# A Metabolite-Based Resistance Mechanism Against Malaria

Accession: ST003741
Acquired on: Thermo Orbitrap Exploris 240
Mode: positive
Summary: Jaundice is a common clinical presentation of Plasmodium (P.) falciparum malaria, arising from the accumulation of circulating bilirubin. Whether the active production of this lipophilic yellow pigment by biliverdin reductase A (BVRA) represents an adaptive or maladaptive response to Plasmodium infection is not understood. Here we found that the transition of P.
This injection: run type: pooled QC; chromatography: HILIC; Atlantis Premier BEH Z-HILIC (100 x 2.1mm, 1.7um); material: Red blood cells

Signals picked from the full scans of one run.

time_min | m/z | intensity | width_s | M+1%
14.39 | 799.6310 | 1.4e5 | 6 | -
14.39 | 896.2883 | 1.3e5 | 3 | -
14.39 | 892.2928 | 1.3e5 | 8 | -
14.39 | 889.4677 | 1.1e5 | 20 | -
14.39 | 894.2317 | 1.1e5 | 8 | -
14.39 | 837.2750 | 1.1e5 | 18 | -
14.39 | 842.0541 | 1.0e5 | 15 | -
14.39 | 688.4560 | 1.0e5 | 14 | -
14.39 | 756.5509 | 1.0e5 | 5 | -
14.39 | 800.3661 | 9.6e4 | 6 | -
14.39 | 800.2597 | 9.6e4 | 6 | -
14.39 | 857.7697 | 8.8e4 | 15 | -
14.39 | 857.6693 | 8.7e4 | 28 | -
14.39 | 886.5247 | 8.3e4 | 17 | -
14.39 | 805.8461 | 7.9e4 | 6 | -
14.39 | 779.7911 | 7.7e4 | 5 | -
14.39 | 794.3129 | 7.7e4 | 10 | -
14.39 | 798.5274 | 6.8e4 | 11 | -
14.41 | 796.7378 | 2.9e5 | 4 | 29
14.41 | 892.1761 | 1.5e5 | 18 | -
14.41 | 723.2395 | 1.0e5 | 8 | -
14.41 | 858.5047 | 9.1e4 | 9 | -
14.41 | 687.0819 | 8.4e4 | 8 | -
14.41 | 892.2358 | 7.3e4 | 6 | -
14.41 | 845.6623 | 7.2e4 | 6 | -
14.41 | 858.3929 | 7.2e4 | 12 | -
14.41 | 842.8326 | 7.1e4 | 7 | -
14.42 | 799.1054 | 1.7e5 | 9 | -
14.42 | 858.3375 | 1.6e5 | 7 | -
14.42 | 798.3670 | 1.2e5 | 11 | -
14.42 | 718.0108 | 1.1e5 | 8 | -
14.42 | 802.3138 | 9.8e4 | 9 | -
14.42 | 891.6464 | 9.8e4 | 12 | -
14.42 | 754.9985 | 9.0e4 | 11 | -
14.42 | 842.8893 | 8.4e4 | 21 | -
14.42 | 838.1083 | 8.2e4 | 14 | 110
14.42 | 797.8413 | 7.5e4 | 12 | -
14.44 | 234.1446 | 1.0e5 | 6 | -
14.44 | 847.0531 | 9.7e4 | 12 | -
14.44 | 261.0367 | 9.1e4 | 19 | -
14.45 | 798.9990 | 1.6e5 | 6 | -
14.45 | 796.3159 | 1.4e5 | 25 | -
14.45 | 850.5577 | 8.3e4 | 10 | -
14.47 | 779.7001 | 1.0e5 | 12 | -
14.47 | 759.8978 | 9.0e4 | 6 | -
14.47 | 756.6008 | 8.5e4 | 10 | -
14.48 | 896.5262 | 2.2e5 | 15 | -
14.48 | 838.2748 | 2.0e5 | 5 | -
14.48 | 888.3519 | 1.4e5 | 15 | -
14.48 | 850.1689 | 1.3e5 | 17 | -
14.48 | 840.7771 | 1.0e5 | 7 | -
14.48 | 802.4715 | 8.8e4 | 12 | -
14.48 | 794.0517 | 7.3e4 | 25 | -
14.50 | 846.9962 | 1.5e5 | 8 | -
14.50 | 844.0535 | 1.3e5 | 12 | -
14.50 | 896.8802 | 1.1e5 | 12 | -
14.50 | 793.9992 | 9.6e4 | 5 | -
14.50 | 893.7010 | 9.3e4 | 23 | -
14.50 | 794.6829 | 9.1e4 | 9 | -
14.52 | 840.7211 | 1.3e5 | 5 | -
14.52 | 839.7231 | 1.0e5 | 8 | -
14.52 | 887.5852 | 9.4e4 | 15 | -
14.52 | 847.1085 | 9.1e4 | 10 | -
14.52 | 896.9373 | 8.6e4 | 18 | -
14.53 | 309.1653 | 6.3e5 | 9 | 14
14.53 | 794.6308 | 1.4e5 | 7 | -
14.53 | 805.6344 | 1.3e5 | 15 | -
14.53 | 891.5863 | 1.1e5 | 20 | -
14.53 | 794.8404 | 1.1e5 | 20 | -
14.53 | 795.3672 | 9.8e4 | 8 | -
14.53 | 837.3876 | 9.6e4 | 24 | -
14.53 | 887.8797 | 9.1e4 | 12 | -
14.53 | 798.4739 | 7.7e4 | 12 | -
14.53 | 800.1554 | 7.6e4 | 14 | -
14.55 | 799.2640 | 2.9e5 | 14 | -
14.55 | 800.0486 | 1.8e5 | 11 | -
14.55 | 805.6866 | 1.5e5 | 8 | -
14.55 | 759.6523 | 1.5e5 | 10 | -
14.55 | 842.6105 | 1.4e5 | 9 | -
14.55 | 891.4691 | 1.3e5 | 7 | -
14.55 | 245.2333 | 1.0e5 | 22 | -
14.55 | 837.2185 | 9.6e4 | 14 | -
14.55 | 858.2820 | 9.5e4 | 12 | -
14.55 | 762.2972 | 8.4e4 | 9 | -
14.55 | 688.6386 | 8.4e4 | 20 | -
14.55 | 839.7772 | 7.5e4 | 13 | 152
14.56 | 721.4306 | 2.6e5 | 8 | -
14.56 | 796.0519 | 1.8e5 | 5 | -
14.56 | 894.1129 | 1.8e5 | 16 | -
14.56 | 890.3524 | 1.7e5 | 9 | -
14.56 | 893.8775 | 1.7e5 | 9 | -
14.56 | 887.3485 | 1.2e5 | 19 | -
14.56 | 756.4008 | 1.2e5 | 8 | -
14.56 | 798.5793 | 1.1e5 | 11 | -
14.56 | 894.2904 | 1.1e5 | 7 | -
14.56 | 779.3358 | 9.9e4 | 7 | -
14.56 | 843.0004 | 9.6e4 | 8 | -
14.56 | 839.9412 | 8.5e4 | 6 | 199
14.56 | 840.0535 | 7.8e4 | 22 | -
14.56 | 885.5216 | 7.7e4 | 11 | -
14.58 | 889.9404 | 2.0e5 | 16 | -
14.58 | 799.8918 | 1.4e5 | 37 | -
14.58 | 891.6468 | 1.4e5 | 7 | -
14.58 | 837.1080 | 1.2e5 | 6 | 68
14.58 | 843.2192 | 1.1e5 | 7 | -
14.58 | 844.7194 | 1.1e5 | 12 | -
14.58 | 889.5256 | 8.9e4 | 4 | -
14.58 | 842.9445 | 8.8e4 | 14 | -
14.59 | 721.3834 | 3.8e5 | 8 | -
14.59 | 800.2074 | 2.1e5 | 6 | -
14.59 | 842.7776 | 1.9e5 | 11 | -
14.59 | 800.2607 | 1.8e5 | 20 | -
14.59 | 893.4125 | 1.7e5 | 15 | 48
14.59 | 758.1513 | 1.2e5 | 18 | -
14.59 | 813.3749 | 1.2e5 | 6 | -
14.59 | 885.4668 | 1.0e5 | 17 | -
14.59 | 857.1677 | 1.0e5 | 20 | -
14.59 | 896.2907 | 9.9e4 | 8 | -
14.59 | 758.3511 | 9.6e4 | 10 | -
14.59 | 858.4489 | 9.4e4 | 6 | -
14.59 | 795.3136 | 9.0e4 | 11 | -
14.59 | 890.1155 | 8.4e4 | 16 | -
14.59 | 794.2109 | 8.3e4 | 10 | -
14.59 | 887.4695 | 7.9e4 | 10 | -
14.59 | 760.1483 | 7.8e4 | 17 | -
14.59 | 144.0653 | 6.8e4 | 49 | -
14.61 | 794.7889 | 1.8e5 | 11 | -
14.61 | 846.6078 | 1.6e5 | 12 | -
14.61 | 844.8307 | 1.5e5 | 8 | -
14.61 | 891.4114 | 1.2e5 | 14 | 69
14.61 | 798.3162 | 1.2e5 | 26 | -
14.61 | 850.5593 | 1.1e5 | 6 | -
14.61 | 887.5263 | 1.0e5 | 8 | -
14.61 | 850.1113 | 9.4e4 | 15 | -
14.61 | 887.7007 | 7.9e4 | 7 | -
14.61 | 779.7913 | 7.8e4 | 16 | -
14.62 | 721.1443 | 2.4e5 | 16 | -
14.62 | 896.4083 | 2.0e5 | 10 | -
14.62 | 844.2182 | 1.9e5 | 6 | -
14.62 | 839.6102 | 1.6e5 | 6 | -
14.62 | 794.5244 | 1.4e5 | 7 | -
14.62 | 857.8707 | 7.4e4 | 12 | -
14.64 | 799.0516 | 2.2e5 | 10 | -
14.64 | 721.0965 | 2.0e5 | 6 | -
14.64 | 798.1583 | 1.8e5 | 14 | -
14.64 | 797.8950 | 1.8e5 | 6 | -
14.64 | 892.4696 | 1.2e5 | 7 | -
14.64 | 842.8333 | 1.0e5 | 6 | 112
14.64 | 794.5781 | 9.8e4 | 11 | -
14.64 | 838.6064 | 9.4e4 | 6 | -
14.64 | 837.5528 | 9.3e4 | 6 | -
14.64 | 888.4668 | 9.2e4 | 14 | -
14.64 | 893.6452 | 9.2e4 | 8 | -
14.64 | 797.6842 | 9.1e4 | 12 | -
14.65 | 721.2877 | 2.3e5 | 17 | -
14.65 | 794.9488 | 1.6e5 | 3 | -
14.65 | 802.2080 | 1.6e5 | 9 | -
14.65 | 892.0576 | 1.4e5 | 20 | -
14.65 | 838.3292 | 1.3e5 | 4 | -
14.65 | 891.2954 | 1.3e5 | 18 | -
14.65 | 887.2326 | 1.1e5 | 18 | -
14.65 | 838.3861 | 1.0e5 | 29 | -
14.65 | 688.5479 | 9.3e4 | 7 | -
14.65 | 843.0557 | 8.5e4 | 29 | -
14.65 | 888.8802 | 7.7e4 | 18 | -
14.65 | 847.2726 | 7.3e4 | 14 | -
14.67 | 843.1102 | 1.0e5 | 13 | -
14.67 | 858.2273 | 9.0e4 | 6 | -
14.67 | 886.6456 | 7.6e4 | 6 | -
14.69 | 846.8311 | 2.1e5 | 13 | -
14.69 | 303.8833 | 1.2e5 | 4 | -
14.69 | 158.9611 | 7.8e4 | 5 | -
14.69 | 74.0976 | 7.5e4 | 7 | -
14.69 | 760.0973 | 7.3e4 | 10 | -
14.70 | 813.0558 | 7.9e4 | 8 | -
14.70 | 847.1631 | 7.4e4 | 20 | -
14.72 | 799.8385 | 1.2e5 | 13 | -
14.72 | 838.4976 | 9.7e4 | 12 | -
14.72 | 885.5805 | 8.9e4 | 6 | -
14.73 | 843.2749 | 1.8e5 | 18 | -
14.73 | 802.3666 | 1.3e5 | 30 | -
14.73 | 795.9991 | 1.3e5 | 5 | -
14.73 | 887.0576 | 9.9e4 | 14 | -
14.73 | 845.8299 | 9.6e4 | 18 | -
14.73 | 887.6421 | 8.9e4 | 12 | -
14.75 | 893.8767 | 1.8e5 | 9 | -
14.75 | 798.1052 | 1.6e5 | 13 | -
14.75 | 896.7611 | 1.4e5 | 16 | -
14.75 | 799.6330 | 1.3e5 | 10 | -
14.75 | 892.2926 | 1.1e5 | 24 | -
14.75 | 842.7222 | 1.0e5 | 15 | -
14.75 | 892.8204 | 9.5e4 | 41 | -
14.76 | 797.7894 | 1.8e5 | 16 | -
14.76 | 779.6998 | 1.4e5 | 10 | -
14.76 | 837.1630 | 1.4e5 | 18 | -
14.76 | 891.6435 | 1.2e5 | 7 | -
14.76 | 813.2683 | 1.1e5 | 10 | -
14.76 | 756.6003 | 1.1e5 | 10 | -
14.76 | 805.7393 | 8.9e4 | 16 | -
14.78 | 840.6108 | 2.2e5 | 9 | -
